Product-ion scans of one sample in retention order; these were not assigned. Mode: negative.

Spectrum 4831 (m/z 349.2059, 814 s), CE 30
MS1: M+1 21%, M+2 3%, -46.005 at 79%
msms = {
    79.9558: 36,
    80.9636: 3,
    225.2223: 3,
    317.1800: 6,
    349.2064: 100
}

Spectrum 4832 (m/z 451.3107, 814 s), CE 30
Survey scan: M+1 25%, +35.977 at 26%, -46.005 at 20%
msms = {
    96.9587: 8,
    255.2327: 3,
    270.0355: 2,
    271.0333: 6,
    272.0326: 5,
    273.0313: 4,
    451.3114: 100
}

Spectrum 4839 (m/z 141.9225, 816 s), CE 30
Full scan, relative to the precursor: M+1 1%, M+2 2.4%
msms = {
    99.9244: 100,
    100.9245: 7,
    109.9326: 13,
    141.9226: 12
}

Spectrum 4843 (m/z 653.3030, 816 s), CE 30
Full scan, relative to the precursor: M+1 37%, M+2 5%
msms = {
    61.9865: 2,
    78.9575: 52,
    283.2632: 2,
    285.1271: 28,
    388.9685: 37,
    389.9692: 9,
    447.1345: 14,
    503.0571: 9,
    504.0574: 2,
    653.3028: 100
}

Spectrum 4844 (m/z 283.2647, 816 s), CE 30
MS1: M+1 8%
msms = {
    117.0286: 1,
    283.2648: 100
}

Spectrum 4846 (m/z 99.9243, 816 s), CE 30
msms = {
    57.0331: 5,
    59.0123: 3,
    71.0123: 3,
    73.0279: 3,
    99.9244: 100
}

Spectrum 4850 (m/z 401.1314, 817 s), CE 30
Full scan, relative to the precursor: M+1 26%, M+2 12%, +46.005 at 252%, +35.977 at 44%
msms = {
    238.9868: 2,
    251.0234: 9,
    269.0345: 100,
    270.0352: 10,
    287.0451: 4
}

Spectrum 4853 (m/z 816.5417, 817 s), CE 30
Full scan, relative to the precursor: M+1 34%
msms = {
    168.0424: 5,
    224.0688: 4,
    255.2334: 45,
    279.2335: 8,
    281.2497: 3,
    293.2131: 100,
    294.2158: 9,
    303.2338: 6,
    307.2291: 7,
    480.3112: 4
}

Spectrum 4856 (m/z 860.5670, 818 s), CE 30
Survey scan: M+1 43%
msms = {
    155.1065: 14,
    168.0422: 17,
    171.1020: 16,
    209.1182: 23,
    224.0689: 10,
    283.2658: 100,
    291.1974: 53,
    309.2075: 47,
    327.2332: 16,
    490.3324: 12
}

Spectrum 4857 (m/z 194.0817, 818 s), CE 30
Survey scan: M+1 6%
msms = {
    66.0331: 1,
    125.9280: 1,
    129.0178: 1,
    130.9911: 1,
    134.0357: 2,
    149.0595: 2,
    176.8943: 2,
    178.0260: 2,
    194.0816: 100
}

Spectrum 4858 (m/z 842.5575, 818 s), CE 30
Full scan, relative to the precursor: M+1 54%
msms = {
    61.9869: 8,
    115.0390: 6,
    168.0422: 8,
    255.2337: 26,
    279.2322: 10,
    281.2493: 58,
    293.2131: 100,
    294.2161: 7,
    307.2295: 8,
    319.2288: 14
}

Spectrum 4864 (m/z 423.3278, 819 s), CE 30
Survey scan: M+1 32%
msms = {
    61.9869: 4,
    94.9786: 3,
    152.9947: 1,
    205.1593: 26,
    206.1623: 1,
    323.2056: 2,
    337.3711: 1,
    341.2194: 1,
    387.2022: 1,
    423.3281: 100
}

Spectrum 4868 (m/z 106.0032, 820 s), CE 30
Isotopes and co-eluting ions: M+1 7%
msms = {
    59.0122: 34,
    72.9915: 100,
    75.0072: 76,
    84.0248: 18
}

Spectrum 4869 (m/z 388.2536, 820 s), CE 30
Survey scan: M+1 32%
msms = {
    67.8926: 2,
    165.0398: 5,
    223.0290: 9,
    261.2843: 3,
    291.2102: 3,
    330.8972: 3,
    388.2538: 100
}

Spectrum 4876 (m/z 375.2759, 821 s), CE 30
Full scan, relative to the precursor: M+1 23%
msms = {
    66.9524: 4,
    94.9792: 4,
    159.0831: 5,
    225.0282: 5,
    274.9122: 4,
    275.8329: 4,
    291.0918: 97,
    292.0928: 16,
    359.1547: 100,
    360.1565: 22
}

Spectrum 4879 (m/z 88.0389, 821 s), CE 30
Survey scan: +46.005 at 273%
msms = {
    59.0123: 5,
    71.0119: 2,
    88.0389: 100
}

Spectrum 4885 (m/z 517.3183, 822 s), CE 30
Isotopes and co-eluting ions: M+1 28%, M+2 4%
msms = {
    61.9868: 100,
    68.9939: 9,
    112.9841: 51,
    347.0120: 57,
    348.0121: 37,
    349.0094: 28,
    384.1252: 7,
    385.1174: 10,
    464.5681: 6,
    471.2132: 6
}

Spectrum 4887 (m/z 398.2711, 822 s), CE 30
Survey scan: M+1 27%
msms = {
    88.0389: 100,
    267.0554: 4,
    398.2719: 4
}

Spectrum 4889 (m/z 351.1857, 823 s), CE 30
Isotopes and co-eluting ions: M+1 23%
msms = {
    88.0390: 28,
    147.0837: 17,
    191.0680: 12,
    307.1230: 100,
    308.1258: 13,
    335.1544: 81,
    336.1560: 14
}

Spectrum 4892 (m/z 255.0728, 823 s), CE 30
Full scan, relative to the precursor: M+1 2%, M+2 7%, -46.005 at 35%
msms = {
    70.0652: 79,
    119.0481: 100,
    139.1604: 75,
    209.0680: 81,
    211.2062: 85,
    212.2616: 72
}

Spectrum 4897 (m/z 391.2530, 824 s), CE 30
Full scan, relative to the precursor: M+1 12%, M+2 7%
msms = {
    50.5877: 22,
    64.8146: 29,
    66.1266: 25,
    92.6736: 100,
    94.9786: 27,
    199.6830: 26,
    255.2332: 52
}

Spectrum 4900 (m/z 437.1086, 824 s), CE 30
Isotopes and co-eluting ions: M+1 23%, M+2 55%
msms = {
    61.9868: 19,
    78.9577: 33,
    103.0386: 6,
    140.0103: 6,
    152.9947: 100,
    196.0377: 24,
    239.2395: 7,
    268.2669: 5,
    269.0347: 74,
    348.8531: 4
}

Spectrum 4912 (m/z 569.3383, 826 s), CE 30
msms = {
    224.0691: 13,
    242.0801: 3,
    283.2649: 100,
    284.2682: 35,
    391.2352: 12,
    508.3425: 9,
    509.3451: 5
}

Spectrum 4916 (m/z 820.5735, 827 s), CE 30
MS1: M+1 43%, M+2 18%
msms = {
    168.0424: 4,
    224.0693: 3,
    255.2333: 44,
    256.2368: 4,
    279.2337: 3,
    281.2491: 6,
    295.2277: 3,
    297.2440: 100,
    298.2476: 8,
    480.3112: 4
}

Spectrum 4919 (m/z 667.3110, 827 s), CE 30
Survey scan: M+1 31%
msms = {
    78.9572: 5,
    115.0383: 4,
    152.9946: 73,
    241.0116: 46,
    283.2650: 96,
    284.2676: 11,
    315.0492: 38,
    419.2576: 11,
    599.3219: 100,
    600.3259: 6
}

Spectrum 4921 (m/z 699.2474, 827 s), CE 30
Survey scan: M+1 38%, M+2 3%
msms = {
    78.9576: 54,
    116.9272: 40,
    152.9948: 67,
    179.8914: 34,
    180.8993: 38,
    196.8944: 53,
    279.2337: 36,
    283.2649: 100,
    503.1888: 42,
    520.1912: 30
}

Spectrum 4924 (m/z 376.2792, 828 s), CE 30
msms = {
    88.0388: 100,
    102.0511: 11,
    104.0787: 11,
    291.0933: 57,
    292.0965: 18,
    359.1567: 25,
    360.1573: 19,
    370.4524: 12
}

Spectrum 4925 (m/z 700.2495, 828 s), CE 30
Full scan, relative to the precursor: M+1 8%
msms = {
    78.9575: 52,
    116.9271: 23,
    152.9948: 81,
    179.8916: 19,
    180.8997: 19,
    196.8942: 30,
    279.2335: 37,
    281.2492: 22,
    283.2650: 100,
    284.2687: 24
}

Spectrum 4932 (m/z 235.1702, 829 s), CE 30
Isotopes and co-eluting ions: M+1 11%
msms = {
    59.9075: 1,
    179.9175: 1,
    216.9102: 1,
    225.0514: 1,
    235.1703: 100
}

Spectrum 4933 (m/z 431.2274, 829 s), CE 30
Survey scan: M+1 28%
msms = {
    93.0001: 18,
    115.9202: 6,
    177.9027: 32,
    178.9106: 36,
    194.9057: 7,
    337.2181: 100,
    338.2239: 17,
    370.2165: 38,
    385.0265: 5,
    413.1846: 7
}

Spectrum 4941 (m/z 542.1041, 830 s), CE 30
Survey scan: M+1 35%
msms = {
    61.9868: 100,
    255.2333: 17,
    256.2369: 21,
    257.2401: 2,
    275.8803: 3,
    276.8795: 13,
    277.8779: 3,
    363.2041: 2,
    390.9665: 5
}

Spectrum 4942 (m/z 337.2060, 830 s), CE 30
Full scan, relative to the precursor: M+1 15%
msms = {
    96.9588: 7,
    316.7585: 1,
    337.2064: 100
}

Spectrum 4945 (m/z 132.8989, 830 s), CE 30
msms = {
    90.0084: 9,
    107.0350: 10,
    115.0022: 3,
    115.9194: 100,
    116.9195: 9,
    132.8990: 90
}

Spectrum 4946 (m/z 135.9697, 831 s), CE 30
msms = {
    65.9971: 10,
    80.9635: 8,
    92.0240: 36,
    92.0489: 6,
    93.0331: 50,
    93.0440: 8,
    99.9243: 13,
    109.0030: 68,
    109.9405: 7,
    135.9698: 100
}

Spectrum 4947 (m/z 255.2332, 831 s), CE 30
msms = {
    86.0712: 1,
    107.0559: 1,
    181.0704: 1,
    211.2064: 1,
    225.1177: 1,
    226.8667: 1,
    255.2333: 100
}

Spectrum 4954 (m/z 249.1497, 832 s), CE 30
msms = {
    55.9323: 1,
    125.9266: 1,
    137.0428: 1,
    193.9059: 1,
    249.1497: 100
}

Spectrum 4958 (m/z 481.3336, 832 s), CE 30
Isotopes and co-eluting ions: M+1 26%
msms = {
    78.9578: 4,
    140.0107: 7,
    196.0378: 15,
    283.2650: 100,
    284.2684: 37,
    352.2416: 7,
    408.3049: 3,
    409.3120: 57,
    410.3167: 8,
    481.3325: 5
}

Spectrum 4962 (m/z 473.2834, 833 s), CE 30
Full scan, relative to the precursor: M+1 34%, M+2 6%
msms = {
    61.9868: 1,
    473.2836: 100
}

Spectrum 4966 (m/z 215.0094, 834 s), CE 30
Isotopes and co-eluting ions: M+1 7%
msms = {
    59.0122: 2,
    63.9395: 1,
    98.9461: 1,
    144.0076: 1,
    215.0095: 100
}

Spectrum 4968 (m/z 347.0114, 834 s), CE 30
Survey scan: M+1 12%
msms = {
    214.9142: 32,
    239.0104: 3,
    271.8154: 3,
    329.0022: 26,
    329.2518: 5,
    329.9998: 4,
    334.9717: 10,
    347.0120: 100
}

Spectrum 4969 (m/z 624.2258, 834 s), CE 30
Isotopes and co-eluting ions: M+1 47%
msms = {
    78.9575: 46,
    115.9192: 12,
    141.9590: 26,
    152.9948: 100,
    179.8917: 24,
    180.8995: 13,
    196.8944: 84,
    235.9189: 18,
    236.9267: 12,
    279.9694: 10
}

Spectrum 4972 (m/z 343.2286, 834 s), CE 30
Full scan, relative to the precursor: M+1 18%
msms = {
    51.0507: 46,
    67.9463: 46,
    94.9790: 100,
    107.0850: 68,
    212.2282: 51,
    325.2203: 98
}

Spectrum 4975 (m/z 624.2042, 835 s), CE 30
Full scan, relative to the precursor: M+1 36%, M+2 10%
msms = {
    78.9575: 47,
    115.9192: 15,
    141.9589: 28,
    152.9948: 100,
    179.8914: 29,
    180.8992: 13,
    196.8944: 78,
    205.9317: 13,
    235.9188: 18,
    279.9686: 13
}

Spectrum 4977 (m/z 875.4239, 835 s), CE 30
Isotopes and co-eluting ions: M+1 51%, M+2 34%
msms = {
    116.9274: 2,
    279.2333: 7,
    283.2396: 2,
    303.2329: 4,
    327.2340: 3,
    473.2836: 100,
    474.2867: 14
}

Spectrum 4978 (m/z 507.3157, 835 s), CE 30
msms = {
    96.9587: 28,
    224.0689: 3,
    283.2652: 26,
    329.0015: 9,
    330.0019: 3,
    347.0105: 9,
    461.0991: 100,
    462.1000: 37,
    479.1097: 4,
    507.3170: 73
}

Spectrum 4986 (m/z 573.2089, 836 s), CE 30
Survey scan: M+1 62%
msms = {
    61.9867: 6,
    152.9949: 4,
    157.0853: 3,
    279.2320: 4,
    280.7750: 3,
    368.0479: 13,
    392.2395: 6,
    393.2352: 13,
    394.2367: 14,
    573.2092: 100
}

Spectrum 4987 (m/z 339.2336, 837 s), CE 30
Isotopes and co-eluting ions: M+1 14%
msms = {
    65.9968: 2,
    163.1119: 79,
    180.8438: 3,
    214.7492: 2,
    240.1140: 2,
    275.1522: 3,
    293.1614: 5,
    310.3603: 3,
    316.2548: 3,
    339.2339: 100
}

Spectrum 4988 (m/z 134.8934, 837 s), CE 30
msms = {
    92.0240: 4,
    99.9241: 1,
    107.0349: 1,
    134.8934: 100
}

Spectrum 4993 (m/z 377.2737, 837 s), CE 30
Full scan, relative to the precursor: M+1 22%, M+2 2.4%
msms = {
    56.6311: 91,
    86.2258: 90,
    98.7563: 94,
    107.4704: 90,
    125.4223: 90,
    152.5013: 95,
    238.4751: 93,
    244.0733: 98,
    272.7112: 100,
    375.4028: 99
}

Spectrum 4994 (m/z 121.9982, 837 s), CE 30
msms = {
    65.9971: 53,
    66.0333: 4,
    67.0002: 3,
    79.0285: 3,
    94.0285: 100,
    94.9794: 6,
    95.0125: 36,
    96.0949: 3,
    107.1283: 3,
    121.9987: 44
}

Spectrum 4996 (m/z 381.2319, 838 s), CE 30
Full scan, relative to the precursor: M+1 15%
msms = {
    96.9587: 7,
    115.9494: 1,
    254.7531: 1,
    313.8434: 1,
    334.2307: 1,
    335.2276: 2,
    381.2326: 100
}

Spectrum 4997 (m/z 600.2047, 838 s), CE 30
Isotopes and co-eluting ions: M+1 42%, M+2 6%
msms = {
    78.9575: 36,
    141.9589: 28,
    152.9948: 100,
    179.8912: 25,
    196.8943: 36,
    205.9311: 13,
    235.9182: 17,
    279.9698: 11,
    283.2650: 16,
    303.2339: 27
}

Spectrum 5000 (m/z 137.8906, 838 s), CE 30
msms = {
    65.9970: 15,
    93.0332: 52,
    93.0442: 9,
    94.0283: 11,
    94.0362: 6,
    95.0235: 6,
    99.9242: 15,
    109.0031: 92,
    110.0063: 7,
    137.8906: 100
}

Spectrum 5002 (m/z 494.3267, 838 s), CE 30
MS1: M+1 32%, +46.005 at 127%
msms = {
    96.9586: 5,
    196.0378: 14,
    297.2805: 100,
    298.2851: 8
}

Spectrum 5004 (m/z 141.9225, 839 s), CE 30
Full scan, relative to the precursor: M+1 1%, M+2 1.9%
msms = {
    99.9244: 100,
    100.9245: 7,
    109.9326: 12,
    141.9228: 13
}

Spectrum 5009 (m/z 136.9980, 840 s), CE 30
msms = {
    65.9971: 11,
    92.0489: 3,
    93.0332: 64,
    93.0443: 12,
    94.0285: 7,
    99.9245: 8,
    108.0440: 3,
    109.0030: 100
}

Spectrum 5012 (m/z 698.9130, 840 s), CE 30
msms = {
    78.9576: 30,
    152.9948: 69,
    200.9544: 26,
    255.2339: 6,
    279.2336: 49,
    280.2366: 5,
    281.2497: 24,
    283.2649: 100,
    284.2687: 5,
    388.9689: 10
}

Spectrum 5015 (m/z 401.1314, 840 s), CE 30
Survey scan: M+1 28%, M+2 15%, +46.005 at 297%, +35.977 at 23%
msms = {
    238.9868: 2,
    251.0234: 9,
    269.0345: 100,
    270.0352: 10,
    287.0453: 4
}

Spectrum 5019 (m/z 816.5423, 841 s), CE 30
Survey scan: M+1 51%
msms = {
    168.0422: 6,
    255.2333: 50,
    256.2364: 3,
    279.2330: 6,
    281.2489: 4,
    293.2131: 100,
    294.2163: 8,
    303.2341: 6,
    307.2285: 9,
    480.3105: 4
}

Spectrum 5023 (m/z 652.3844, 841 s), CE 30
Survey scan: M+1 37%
msms = {
    78.9572: 5,
    100.0384: 3,
    101.0231: 100,
    115.0388: 2,
    143.0703: 10,
    168.0421: 3,
    283.2647: 31,
    388.9684: 56,
    503.0544: 16,
    508.3432: 6
}

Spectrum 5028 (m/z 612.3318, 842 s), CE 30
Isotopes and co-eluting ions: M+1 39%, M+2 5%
msms = {
    65.9840: 73,
    137.0861: 83,
    327.2320: 100,
    395.7362: 78,
    537.7647: 92
}

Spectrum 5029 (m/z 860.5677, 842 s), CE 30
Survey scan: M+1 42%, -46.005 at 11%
msms = {
    75.3929: 60,
    92.6695: 70,
    92.6748: 100,
    94.5068: 70,
    165.1447: 66,
    212.7274: 77,
    216.0773: 67,
    719.9278: 90
}

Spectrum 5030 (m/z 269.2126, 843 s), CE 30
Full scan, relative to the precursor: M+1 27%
msms = {
    55.1970: 18,
    63.0896: 20,
    77.4248: 21,
    77.9867: 18,
    91.5669: 24,
    92.6717: 100,
    148.8002: 24,
    153.1932: 22
}

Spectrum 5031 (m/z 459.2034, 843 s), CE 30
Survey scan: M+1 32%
msms = {
    75.8915: 18,
    78.1896: 20,
    92.6751: 100,
    96.6858: 19,
    104.3639: 21,
    167.1739: 20
}

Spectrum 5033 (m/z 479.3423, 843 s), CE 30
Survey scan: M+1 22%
msms = {
    54.3264: 69,
    55.8780: 66,
    63.4974: 69,
    64.5637: 67,
    65.9728: 76,
    101.5480: 85,
    107.8985: 77,
    122.2701: 83,
    264.9261: 100
}

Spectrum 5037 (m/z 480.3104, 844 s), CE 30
msms = {
    51.9674: 94,
    54.0130: 74,
    99.0830: 92,
    108.1313: 100,
    231.0865: 100
}

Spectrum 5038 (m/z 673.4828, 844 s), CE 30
msms = {
    66.9554: 71,
    152.1497: 81,
    177.1619: 100,
    236.0250: 76,
    381.9248: 83,
    485.9473: 96,
    522.3974: 87,
    604.2587: 96
}

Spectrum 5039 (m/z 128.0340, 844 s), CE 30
msms = {
    56.1271: 79,
    75.6114: 82,
    83.9834: 82,
    91.1619: 79,
    95.1560: 83,
    114.0770: 100,
    115.3925: 86
}

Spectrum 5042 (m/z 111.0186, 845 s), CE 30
msms = {
    51.5464: 71,
    58.5447: 72,
    63.1649: 82,
    93.9949: 100
}

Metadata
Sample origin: Mus musculus
MS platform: Thermo Q Exactive Orbitrap
Run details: strain: C57BL/6; method: negative mode; treatment: sham surgery; material: kidney; time: day 21 after surgery
Data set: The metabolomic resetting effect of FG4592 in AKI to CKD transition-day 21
